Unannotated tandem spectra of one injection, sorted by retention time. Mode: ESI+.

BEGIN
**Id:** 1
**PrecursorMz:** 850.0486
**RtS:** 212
[807.9938, 100]
[808.0915, 21]
[601.2678, 20]
[607.0795, 19]
[385.1688, 18]
[443.8474, 16]
[296.1064, 15]
[413.2271, 15]
[809.0385, 15]
[586.9041, 14]
END

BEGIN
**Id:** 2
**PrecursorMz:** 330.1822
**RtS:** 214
[283.0737, 100]
[234.1203, 95]
[255.0782, 92]
[313.2039, 89]
[239.0680, 87]
[266.0880, 82]
[256.0494, 80]
[220.0563, 80]
[232.9975, 79]
[268.1468, 78]
END

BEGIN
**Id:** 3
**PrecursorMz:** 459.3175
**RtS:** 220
[277.1789, 100]
[278.1866, 17]
[205.1363, 10]
[202.9600, 8]
[243.1311, 8]
[423.0890, 7]
[395.1544, 7]
[370.1392, 7]
[200.0206, 6]
[206.1314, 6]
END

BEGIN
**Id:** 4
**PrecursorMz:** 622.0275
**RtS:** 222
[622.0308, 100]
[350.0061, 14]
[468.9923, 14]
[334.1258, 12]
[540.0099, 12]
[429.5140, 12]
[545.2383, 11]
[585.1208, 10]
[435.9763, 10]
[520.1052, 10]
END

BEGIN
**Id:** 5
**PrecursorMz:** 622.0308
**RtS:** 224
[622.0294, 100]
[540.0023, 18]
[477.9817, 17]
[398.0437, 13]
[461.0517, 13]
[371.0956, 12]
[493.2209, 12]
[250.1052, 11]
[282.9579, 11]
[354.1469, 11]
END

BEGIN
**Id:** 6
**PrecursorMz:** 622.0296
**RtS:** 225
[622.0316, 100]
[451.2109, 22]
[468.2980, 21]
[540.0104, 18]
[280.1125, 16]
[514.7871, 14]
[308.9898, 14]
[396.4520, 14]
[483.1805, 14]
[212.1058, 13]
END

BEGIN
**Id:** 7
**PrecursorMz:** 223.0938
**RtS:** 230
[194.0804, 100]
[189.0172, 41]
END

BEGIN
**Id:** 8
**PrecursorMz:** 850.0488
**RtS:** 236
[807.9927, 100]
[814.7543, 26]
[809.0211, 23]
[547.4993, 20]
[532.6000, 19]
[359.0306, 16]
[395.1873, 16]
[599.3616, 15]
[655.0500, 15]
[525.4218, 15]
END

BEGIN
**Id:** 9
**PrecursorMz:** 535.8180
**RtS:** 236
[341.1002, 100]
[305.1658, 91]
[492.6953, 91]
[221.1328, 87]
[213.1215, 84]
[249.1498, 81]
[475.0964, 77]
[498.1983, 77]
[332.1347, 76]
[375.1965, 75]
END

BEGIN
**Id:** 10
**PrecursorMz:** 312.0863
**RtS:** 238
[266.0814, 100]
[295.9410, 17]
[238.1267, 16]
[211.0850, 14]
[293.1018, 13]
[224.0724, 12]
[254.2150, 12]
[251.1620, 12]
[288.1554, 12]
[248.0808, 12]
END

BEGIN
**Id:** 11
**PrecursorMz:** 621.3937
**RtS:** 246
[395.0896, 100]
[314.1131, 83]
[547.6214, 82]
[447.0384, 78]
[612.3308, 78]
[278.9432, 76]
[558.0029, 72]
[413.9634, 70]
[520.2695, 70]
[506.2243, 69]
END

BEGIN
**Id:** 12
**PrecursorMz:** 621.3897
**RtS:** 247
[370.9955, 100]
[583.2430, 94]
[243.1570, 82]
[480.1387, 75]
[326.7793, 62]
[397.1727, 62]
[570.2878, 58]
[337.0383, 56]
[277.2115, 54]
[268.1168, 52]
END

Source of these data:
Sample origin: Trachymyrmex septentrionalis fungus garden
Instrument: maXis
Method: C18 reversed phase, ESI, maXis Q-TOF
Material: fungus garden
Extract: dichloromethane/methanol
Data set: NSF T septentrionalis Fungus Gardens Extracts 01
